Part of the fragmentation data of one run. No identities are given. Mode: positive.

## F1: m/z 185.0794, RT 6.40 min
**large [30-100%]** 120.9529, 136.9852
**medium [10-30%]** 102.9438, 122.9709, 135.0207, 149.0704, 152.9021, 152.9803, 153.0379, 166.9960
**small [0-10%]** 57.0341, 74.9314, 76.9296, 83.0225, 84.9619, 88.9644, 99.0418, 104.9561, 113.0564, 116.9127, 120.9233, 138.9624, 147.0369, 152.9379, 154.9928, 156.8878, 166.9348, 170.9906

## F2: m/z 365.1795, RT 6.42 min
**large [30-100%]** 233.0705, 301.1253, 303.1398, 333.1528, 365.1789
**medium [10-30%]** 189.0446, 347.1661
**small [0-10%]** 145.0166, 190.9636, 213.0374, 218.8843, 226.9118, 237.0364, 243.0822, 246.8069, 248.8824, 253.0594, 266.9206, 272.0359, 287.1459, 289.1016, 296.8770, 301.6938, 301.8082, 302.3734, 302.9680, 319.1080, 346.8306

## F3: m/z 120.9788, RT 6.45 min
**large [30-100%]** 84.9594, 88.9529, 93.0128, 102.9702, 120.9761
**medium [10-30%]** 103.0057
**small [0-10%]** 61.0410, 62.9823, 68.9792, 74.9288, 91.0335, 92.8993, 92.9476, 92.9795, 103.0375, 104.9401, 105.0268

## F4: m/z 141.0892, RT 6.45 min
**large [30-100%]** 76.9285, 79.0125, 122.9567
**medium [10-30%]** 56.9654, 76.9996, 92.9964
**small [0-10%]** 108.9758, 109.0244, 122.9980

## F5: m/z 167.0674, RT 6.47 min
**large [30-100%]** 84.9600, 88.9539, 105.0113, 106.9731, 120.9540, 135.0200, 136.9852
**medium [10-30%]** 62.9697, 82.9785, 102.9427, 116.9314, 134.9405
**small [0-10%]** 85.0042, 88.9808, 95.0335, 103.0519, 103.0801, 104.9572, 120.9864, 123.0328, 125.0215, 138.9222, 149.0272

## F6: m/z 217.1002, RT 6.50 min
**large [30-100%]** 144.0809
**medium [10-30%]** 74.0249, 85.9423, 138.9310, 154.9455, 170.9343, 172.9352, 180.9482, 184.9612, 185.0056, 198.9363, 198.9779, 217.1003
**small [0-10%]** 84.9611, 111.0799, 144.9409, 147.0393, 152.9731, 166.9367, 166.9973, 170.9481, 173.1047, 177.9525, 184.8746, 188.9384, 204.0277, 205.9950

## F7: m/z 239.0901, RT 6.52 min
**large [30-100%]** 239.0897
**small [0-10%]** 80.9481, 123.9397, 151.9350, 160.9382, 162.9337, 168.9807, 188.9091, 192.9653, 197.7855, 198.9391, 202.1780, 206.9182, 207.0590, 207.1165, 212.0194, 212.0592, 220.9818, 221.0054, 221.0389, 229.8991

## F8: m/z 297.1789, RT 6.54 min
**large [30-100%]** 265.1543
**medium [10-30%]** 196.0797, 297.1766
**small [0-10%]** 164.0099, 178.9518, 183.0228, 191.0669, 199.0112, 204.8901, 209.0794, 209.1114, 214.9096, 223.0945, 226.8945, 228.8264, 228.8918, 233.9432, 235.8711, 237.0876, 242.9178, 246.9544, 247.0427, 250.9862, 251.0857, 260.9743, 261.0307, 279.0813

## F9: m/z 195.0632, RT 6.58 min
**large [30-100%]** 84.9593, 148.9573
**medium [10-30%]** 88.9998, 100.9334, 122.9328, 152.9651, 177.0319
**small [0-10%]** 76.9293, 82.9617, 89.0599, 97.0383, 100.9538, 118.9465, 120.9837, 121.9324, 130.9467, 132.9017, 132.9776, 134.9622, 137.9194, 144.9390, 145.0032, 147.0202, 149.0954, 158.9760, 163.0013, 174.9292, 177.0469

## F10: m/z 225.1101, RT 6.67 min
**large [30-100%]** 84.9602, 121.0209, 158.9980, 163.9624, 188.9278, 192.9026, 192.9406, 206.8791, 225.1092
**medium [10-30%]** 56.9638, 119.0338, 144.9371, 160.9364, 160.9847, 179.0374
**small [0-10%]** 153.9274, 179.1085, 179.2247, 187.1195, 193.0767, 194.9330, 195.0072

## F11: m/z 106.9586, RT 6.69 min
**large [30-100%]** 59.0068, 74.9307, 75.0019
**medium [10-30%]** 60.9858, 77.0179, 88.9521, 89.0177
**small [0-10%]** 66.9839, 67.0516, 70.9491, 77.0375

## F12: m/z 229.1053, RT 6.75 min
**large [30-100%]** 84.9602, 129.1042, 130.9419, 133.0972, 136.9323, 144.9310, 182.9669, 196.8565, 197.0832, 199.1021, 206.8691, 219.8940, 229.1054
**medium [10-30%]** 103.0203, 147.0735, 149.0573, 150.9426, 164.9862, 171.9028, 210.9979, 219.9121
**small [0-10%]** 85.0105, 133.1300, 144.9617, 199.1352, 199.1570

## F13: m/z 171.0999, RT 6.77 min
**large [30-100%]** 74.9314, 121.0060, 122.9694, 138.9646
**medium [10-30%]** 54.9477, 84.9600, 90.9950, 104.9575, 120.9540, 134.9411, 135.0180, 136.9299, 140.9653, 152.9790
**small [0-10%]** 70.9563, 76.9268, 76.9347, 89.9604, 106.9822, 107.0837, 112.9894, 116.9353, 138.9267, 153.0304, 153.0849, 171.0977

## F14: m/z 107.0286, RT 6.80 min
**large [30-100%]** 74.9319, 107.0284
**small [0-10%]** 69.0666, 70.9780, 75.0003, 77.0179, 88.9535, 89.0166, 97.9590, 105.0086

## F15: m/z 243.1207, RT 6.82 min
**large [30-100%]** 243.1196
**medium [10-30%]** 84.9572, 134.1056, 206.9254
**small [0-10%]** 61.0385, 125.0433, 151.0066, 162.9034, 166.9464, 177.8543, 178.8771, 178.9132, 178.9471, 179.8508, 192.9357, 193.0442, 193.0619, 193.9384, 196.9187, 197.9263, 206.8990, 206.9819, 210.9121, 224.9133, 225.8975

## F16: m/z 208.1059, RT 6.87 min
**large [30-100%]** 84.9597, 172.9352, 172.9563
**medium [10-30%]** 122.0798, 137.1052, 140.8781, 149.0614, 149.9593, 151.1218, 154.9666, 161.9509, 162.0552, 163.0629, 186.0158
**small [0-10%]** 85.0098, 173.0083

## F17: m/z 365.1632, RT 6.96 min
**large [30-100%]** 301.1304, 333.1550, 347.1697, 365.1645
**medium [10-30%]** 95.0441, 132.0883, 189.0460, 201.0763, 233.0692, 245.1018, 277.0953, 321.1222
**small [0-10%]** 52.9979, 98.0312, 141.0921, 145.0161, 171.0628, 215.0563, 229.0696, 259.0819, 261.2842, 273.0938, 301.8042, 314.8312, 317.1258, 328.8731, 332.8750, 348.1700

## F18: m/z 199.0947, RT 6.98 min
**large [30-100%]** 84.9603, 138.9627, 166.9609, 199.0954
**medium [10-30%]** 102.9002, 120.9507, 148.9497, 166.9406, 180.9445, 180.9768
**small [0-10%]** 138.9952, 149.0107, 150.9596, 165.1150, 181.0096

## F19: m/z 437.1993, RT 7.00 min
**large [30-100%]** 437.1987
**medium [10-30%]** 375.1814, 419.1849
**small [0-10%]** 84.0809, 133.8286, 197.1302, 199.0762, 239.0951, 254.8919, 263.0904, 265.8502, 276.8386, 293.1461, 309.1686, 354.7806, 361.1185, 368.7590, 368.8396, 375.2430, 376.1641, 376.1865, 378.0735, 379.1630, 391.1455, 393.1905, 394.8579, 405.1520, 407.2315

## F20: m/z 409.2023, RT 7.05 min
**large [30-100%]** 377.1798, 409.2052
**medium [10-30%]** 277.0984, 391.1946
**small [0-10%]** 98.0589, 141.0512, 187.0642, 189.0435, 224.9478, 239.1266, 242.9080, 243.0878, 255.0774, 300.3652, 301.1256, 304.8756, 318.8419, 324.9312, 326.7843, 331.0959, 331.1384, 342.9292, 345.1111, 345.1526, 347.1717, 363.1278, 372.7675, 391.1520

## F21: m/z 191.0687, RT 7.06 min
**large [30-100%]** 83.0879, 84.9574, 93.0711, 107.0268, 117.0135, 118.9193, 127.0031, 146.9566, 152.9452, 154.9722, 160.0547, 173.0180
**medium [10-30%]** 92.9484, 98.9758, 100.9483, 114.9673, 158.9403, 163.0185, 182.0692, 191.0684
**small [0-10%]** 118.9612, 127.0247, 145.0203, 146.8296, 152.9903, 155.0215, 156.0921, 160.1032

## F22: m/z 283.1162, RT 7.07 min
**large [30-100%]** 60.0799, 61.0402, 74.9312, 111.0064, 167.0685, 187.0605, 191.0324, 204.9050, 209.9216, 212.8553, 214.9429, 216.9401, 218.8899, 236.9552, 283.1177
**medium [10-30%]** 120.9547, 131.0860, 165.0526, 188.9174, 189.0370, 204.1230, 204.8432, 205.0196, 205.9054, 209.0840, 220.8607, 225.0379, 251.1221

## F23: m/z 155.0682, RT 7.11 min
**large [30-100%]** 90.9805, 95.0088, 136.9299
**medium [10-30%]** 74.9318, 76.9976, 90.9028, 90.9463, 92.9941, 95.0823, 98.9855, 118.9359, 122.9246, 123.0019, 124.9674
**small [0-10%]** 58.9522, 72.9363, 76.9265, 77.0477, 102.9967, 106.9532, 106.9653, 116.9320, 122.8726

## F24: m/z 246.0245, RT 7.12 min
**large [30-100%]** 84.9593, 85.9621, 91.0523, 137.0936, 142.0232, 181.8857, 186.0199, 218.8738, 246.0213
**medium [10-30%]** 109.0275, 195.9411
**small [0-10%]** 113.0111, 186.0768, 186.0909

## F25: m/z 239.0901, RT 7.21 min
**large [30-100%]** 57.0689, 82.9592, 84.9575, 85.9621, 109.0282, 132.8821, 144.9274, 174.9319, 189.9614, 193.0804, 200.9603, 216.8823, 239.0921
**medium [10-30%]** 130.9350, 151.0067, 158.9016, 162.8970, 179.0826, 188.1188, 192.9666, 194.8991, 195.0878, 206.9588
**small [0-10%]** 85.9970, 188.2018, 200.9930

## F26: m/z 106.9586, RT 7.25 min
**large [30-100%]** 74.9309, 77.0177, 106.9575
**medium [10-30%]** 75.0037, 97.9561
**small [0-10%]** 58.0590, 68.9771, 74.9644, 84.9588, 88.9540, 89.0262, 105.0125

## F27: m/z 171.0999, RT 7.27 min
**large [30-100%]** 55.0554, 74.9309, 92.9489, 97.9583, 105.0094, 108.9399, 111.0409, 121.0053, 122.9720, 138.9645, 171.1011
**medium [10-30%]** 62.9812, 78.9514, 90.9942, 116.9311, 120.9520, 139.0201
**small [0-10%]** 92.9716, 92.9912, 96.9673, 97.9932, 110.8567, 111.0826, 121.0784, 125.0953, 149.0963, 152.9817

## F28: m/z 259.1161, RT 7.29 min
**large [30-100%]** 259.1166
**medium [10-30%]** 168.8656, 173.0774, 182.8539, 194.8586, 204.9050, 222.9168, 226.9327
**small [0-10%]** 84.9579, 118.9215, 136.9307, 168.8918, 173.1171, 182.8819, 194.9256, 194.9372, 198.8313, 202.8799, 204.9838, 208.8880, 212.8811, 212.9634, 221.9023, 222.9805, 223.0971, 231.1182, 240.9202

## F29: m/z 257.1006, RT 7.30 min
**large [30-100%]** 257.1007
**medium [10-30%]** 147.0154, 153.0891, 174.8739
**small [0-10%]** 88.0375, 125.0433, 127.0040, 137.0278, 149.0924, 178.9088, 179.1503, 188.9097, 195.0700, 206.8888, 207.9098, 220.9355, 220.9766, 254.2698

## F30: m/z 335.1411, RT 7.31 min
**large [30-100%]** 317.1231
**small [0-10%]** 84.0173, 136.9273, 141.0491, 153.0862, 169.0777, 170.0551, 175.0735, 183.0600, 188.0686, 189.0733, 199.0535, 205.0941, 213.1057, 225.1010, 226.1091, 227.0919, 229.0389, 234.9224, 242.8645, 270.9384, 271.1115, 287.1112, 289.1313, 298.8520, 299.8339

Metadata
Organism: Mus musculus
Acquired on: 6545 Q-TOF LC/MS
Run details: treatment: IL-4 engineered extracellular vesicles; health: ARDS (acute respiratory distress syndrome); extract: chloroform-methanol-water (1:3:1); latitude and longitude as deposited: 40.00 N, 83.02 W; material: bronchoalveolar lavage fluid
Study: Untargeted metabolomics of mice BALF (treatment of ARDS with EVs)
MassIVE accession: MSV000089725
